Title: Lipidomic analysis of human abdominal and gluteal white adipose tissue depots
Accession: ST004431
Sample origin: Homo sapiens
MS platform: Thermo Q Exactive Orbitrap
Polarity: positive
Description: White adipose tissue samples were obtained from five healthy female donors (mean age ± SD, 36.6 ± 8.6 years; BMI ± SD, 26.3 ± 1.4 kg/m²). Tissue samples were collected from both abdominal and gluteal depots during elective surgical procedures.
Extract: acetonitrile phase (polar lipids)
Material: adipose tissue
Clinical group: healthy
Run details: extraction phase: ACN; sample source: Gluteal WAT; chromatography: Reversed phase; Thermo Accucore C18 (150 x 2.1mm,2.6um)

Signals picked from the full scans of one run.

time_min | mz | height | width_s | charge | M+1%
29.87 | 363.172 | 7.0e4 | 332 | - | -
29.87 | 701.795 | 5.9e4 | 27 | - | -
29.87 | 537.396 | 5.9e4 | 45 | - | -
29.87 | 336.239 | 5.8e4 | 29 | - | -
29.87 | 367.247 | 5.8e4 | 50 | - | -
29.92 | 516.392 | 6.3e4 | 149 | - | -
29.92 | 281.212 | 6.2e4 | 37 | - | -
29.92 | 328.257 | 5.1e4 | 40 | - | -
29.96 | 283.227 | 7.4e4 | 830 | - | -
30.01 | 289.274 | 1.1e5 | 670 | - | -
30.05 | 391.342 | 5.9e4 | 32 | - | -
30.05 | 351.253 | 5.5e4 | 21 | - | -
30.05 | 325.200 | 5.3e4 | 29 | - | -
30.05 | 313.163 | 4.8e4 | 24 | - | -
30.10 | 363.311 | 9.6e4 | 1071 | - | -
30.10 | 276.879 | 6.3e4 | 90 | - | -
30.10 | 325.238 | 5.9e4 | 133 | - | -
30.10 | 460.293 | 5.0e4 | 24 | - | -
30.10 | 331.225 | 4.4e4 | 19 | - | -
30.14 | 255.232 | 1.5e5 | 833 | - | -
30.14 | 835.773 | 6.2e4 | 53 | - | -
30.14 | 698.595 | 5.9e4 | 19 | - | -
30.14 | 341.233 | 5.8e4 | 61 | - | -
30.14 | 418.350 | 5.1e4 | 11 | - | -
30.18 | 307.191 | 6.3e4 | 326 | - | -
30.18 | 329.361 | 6.0e4 | 80 | - | -
30.18 | 436.859 | 5.5e4 | 11 | - | -
30.18 | 414.851 | 5.4e4 | 16 | - | -
30.23 | 293.174 | 9.8e4 | 785 | - | -
30.23 | 627.237 | 6.0e4 | 130 | - | -
30.23 | 668.878 | 6.0e4 | 16 | - | -
30.23 | 311.128 | 5.6e4 | 29 | - | -
30.27 | 538.801 | 1.1e5 | 398 | - | -
30.27 | 575.849 | 8.7e4 | 780 | - | -
30.27 | 475.416 | 6.8e4 | 93 | - | -
30.27 | 601.472 | 6.1e4 | 40 | - | -
30.27 | 657.587 | 5.5e4 | 16 | - | -
30.27 | 341.269 | 5.5e4 | 45 | - | -
30.32 | 553.461 | 1.5e5 | 430 | - | -
30.32 | 335.221 | 7.2e4 | 515 | - | -
30.32 | 504.321 | 5.6e4 | 21 | - | -
30.36 | 839.754 | 8.5e4 | 800 | - | -
30.36 | 255.196 | 7.4e4 | 29 | - | -
30.36 | 310.237 | 4.9e4 | 19 | - | -
30.41 | 415.274 | 3.2e5 | 670 | - | -
30.41 | 488.360 | 8.7e4 | 1101 | - | -
30.41 | 701.256 | 7.1e4 | 385 | - | -
30.41 | 829.813 | 5.1e4 | 45 | - | -
30.45 | 464.913 | 8.3e4 | 279 | - | -
30.49 | 284.911 | 2.1e5 | 574 | - | -
30.49 | 252.189 | 1.1e5 | 1278 | - | -
30.49 | 416.355 | 7.9e4 | 521 | - | -
30.49 | 305.173 | 7.0e4 | 152 | - | -
30.49 | 329.160 | 5.2e4 | 24 | - | -
30.54 | 678.904 | 5.2e4 | 21 | - | -
30.58 | 371.885 | 6.7e4 | 529 | - | -
30.58 | 532.900 | 6.4e4 | 138 | - | -
30.58 | 418.350 | 5.9e4 | 19 | - | -
30.58 | 383.316 | 5.4e4 | 56 | - | -
30.58 | 325.293 | 5.4e4 | 19 | - | -
30.58 | 267.232 | 5.1e4 | 32 | - | -
30.63 | 476.905 | 5.9e4 | 19 | - | -
30.67 | 699.798 | 1.0e5 | 505 | - | -
30.67 | 336.239 | 6.2e4 | 109 | - | -
30.67 | 357.204 | 5.3e4 | 53 | - | -
30.67 | 566.572 | 4.6e4 | 21 | - | -
30.71 | 410.857 | 5.0e5 | 507 | - | -
30.71 | 328.012 | 1.4e5 | 609 | - | -
30.71 | 670.563 | 7.3e4 | 300 | - | -
30.71 | 1100.762 | 7.1e4 | 27 | - | -
30.71 | 659.514 | 6.9e4 | 61 | - | -
30.71 | 614.904 | 6.7e4 | 50 | - | -
30.71 | 409.257 | 6.1e4 | 53 | - | -
30.71 | 531.409 | 6.0e4 | 42 | - | -
30.76 | 439.873 | 1.1e5 | 510 | - | -
30.76 | 295.213 | 7.1e4 | 422 | - | -
30.76 | 356.289 | 6.5e4 | 42 | - | -
30.76 | 582.864 | 6.3e4 | 58 | - | -
30.76 | 300.217 | 6.1e4 | 27 | - | -
30.76 | 657.587 | 5.7e4 | 21 | - | -
30.76 | 303.290 | 5.6e4 | 53 | - | -
30.80 | 584.526 | 9.8e4 | 1136 | - | -
30.80 | 269.175 | 8.0e4 | 475 | - | -
30.80 | 698.594 | 6.4e4 | 77 | - | -
30.80 | 409.272 | 5.8e4 | 27 | - | -
30.80 | 436.859 | 5.2e4 | 29 | - | -
30.85 | 309.228 | 1.9e5 | 1418 | - | -
30.85 | 337.236 | 1.1e5 | 1233 | - | -
30.85 | 270.215 | 7.2e4 | 135 | - | -
30.85 | 402.359 | 5.4e4 | 16 | - | -
30.89 | 336.129 | 3.2e5 | 718 | - | -
30.89 | 522.386 | 8.8e4 | 470 | - | -
30.89 | 282.280 | 7.0e4 | 35 | - | -
30.89 | 270.316 | 6.4e4 | 74 | - | -
30.94 | 412.854 | 3.2e5 | 473 | - | -
30.94 | 306.243 | 6.1e4 | 72 | - | -
30.94 | 414.851 | 5.1e4 | 21 | - | -
30.94 | 577.520 | 4.7e4 | 29 | - | -
30.98 | 475.311 | 9.0e4 | 874 | - | -
30.98 | 742.763 | 8.8e4 | 319 | - | -
